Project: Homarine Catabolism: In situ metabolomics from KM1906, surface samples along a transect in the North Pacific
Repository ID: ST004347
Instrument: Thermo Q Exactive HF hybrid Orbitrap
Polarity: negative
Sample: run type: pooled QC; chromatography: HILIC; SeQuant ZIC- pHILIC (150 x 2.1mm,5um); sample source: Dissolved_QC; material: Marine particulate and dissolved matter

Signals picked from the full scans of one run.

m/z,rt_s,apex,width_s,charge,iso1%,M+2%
203.869,170,5.8e4,17,-,-,-
78.918,170,4.8e4,11,-,-,-
173.957,171,1.5e5,63,-,-,-
213.022,171,9.6e4,22,-,-,-
238.128,171,6.9e4,53,-,-,-
119.975,172,2.6e5,8,-,-,-
183.102,172,4.2e4,6,-,-,-
65.013,173,9.5e4,12,-,-,-
150.066,173,6.8e4,13,-,-,-
148.051,173,6.3e4,9,-,-,-
136.051,173,6.0e4,11,-,-,-
68.013,174,1.2e5,28,-,-,-
65.997,174,1.2e5,18,-,-,-
107.024,174,6.9e4,11,-,-,-
134.035,174,6.5e4,19,-,-,-
169.053,175,5.1e4,9,-,-,-
122.071,175,4.9e4,9,-,-,-
99.008,175,4.8e4,8,-,-,-
192.911,176,6.6e4,43,-,-,-
128.054,177,7.8e4,20,-,-,-
130.057,177,4.8e4,14,-,-,-
187.061,177,4.4e4,34,-,-,-
61.036,177,4.4e4,4,-,-,-
118.040,178,5.0e4,14,-,-,-
346.775,179,1.8e5,12,-,-,-
229.018,179,1.5e5,25,-,-,-
196.903,179,3.9e4,7,-,-,-
164.986,180,7.6e4,16,-,-,-
130.040,180,6.1e4,5,-,-,-
285.271,180,4.8e4,13,-,-,-
276.932,180,4.7e4,16,-,-,-
273.883,180,4.5e4,41,-,-,-
129.018,180,4.2e4,10,-,-,-
120.056,180,7.0e4,33,-,-,-
107.035,181,2.5e5,6,-,-,-
82.040,181,1.9e5,5,-,-,-
159.066,181,1.4e5,12,-,-,-
133.991,181,1.4e5,16,-,-,-
99.044,181,6.4e4,43,-,-,-
121.051,181,6.3e4,7,-,-,-
165.040,181,6.1e4,19,-,-,-
210.932,181,4.5e4,30,-,-,-
196.910,182,8.4e4,12,-,-,-
173.045,182,4.2e4,31,-,-,-
125.899,183,9.3e4,12,-,-,-
212.236,183,6.7e4,16,-,-,-
159.102,184,5.5e4,12,-,-,-
212.134,185,7.1e4,7,-,-,-
298.914,186,8.6e4,112,-,-,-
236.125,186,4.4e4,15,-,-,-
200.002,187,1.0e5,28,-,-,-
257.240,187,5.5e4,22,-,-,-
257.925,187,5.0e4,10,-,-,-
203.092,187,4.3e4,16,-,-,-
134.972,188,5.1e4,27,-,-,-
147.066,189,8.1e4,13,-,-,-
141.937,189,6.5e4,12,-,-,-
139.022,189,5.8e4,20,-,-,-
228.033,190,2.2e5,30,-,-,-
135.035,190,4.4e4,22,-,-,-
137.035,191,1.0e5,45,-,-,-
118.926,191,5.9e4,30,-,-,-
65.013,192,8.6e4,8,-,-,-
152.116,192,7.5e4,43,-,-,-
335.903,192,4.1e4,12,-,-,-
157.050,192,3.9e4,9,-,-,-
160.991,194,1.3e5,22,-,-,-
121.051,194,7.1e4,19,-,-,-
265.148,194,6.9e4,122,-,-,-
63.961,194,4.8e4,46,-,-,-
138.943,194,4.5e4,11,-,-,-
118.040,195,9.1e4,15,-,-,-
105.045,195,8.7e4,10,-,-,-
213.186,195,5.9e4,27,-,-,-
158.016,195,6.1e4,15,-,-,-
123.500,195,4.1e4,56,-,-,-
141.000,197,1.9e5,88,-,-,-
169.098,197,8.2e4,62,-,-,-
93.020,197,8.1e4,6,-,-,-
93.017,197,5.5e4,52,-,-,-
79.956,197,4.9e4,20,-,-,-
135.970,197,1.3e5,80,-,-,-
128.034,197,6.2e4,39,-,-,-
212.235,197,5.5e4,10,-,-,-
107.035,198,2.4e5,7,-,-,-
82.040,198,1.6e5,5,-,-,-
92.024,198,1.3e5,8,-,-,-
145.051,198,1.3e5,5,-,-,-
143.034,198,9.3e4,31,-,-,-
95.024,198,6.7e4,9,-,-,-
150.066,198,5.2e4,12,-,-,-
163.062,198,4.8e4,8,-,-,-
297.244,198,4.8e4,11,-,-,-
132.056,199,1.5e5,6,-,-,-
145.040,199,1.1e5,22,-,-,-
221.154,199,9.4e4,78,-,-,-
369.301,200,6.3e4,60,-,-,-
120.044,201,5.3e4,18,-,-,-
111.044,201,3.9e4,7,-,-,-
127.039,202,2.5e5,31,-,-,-
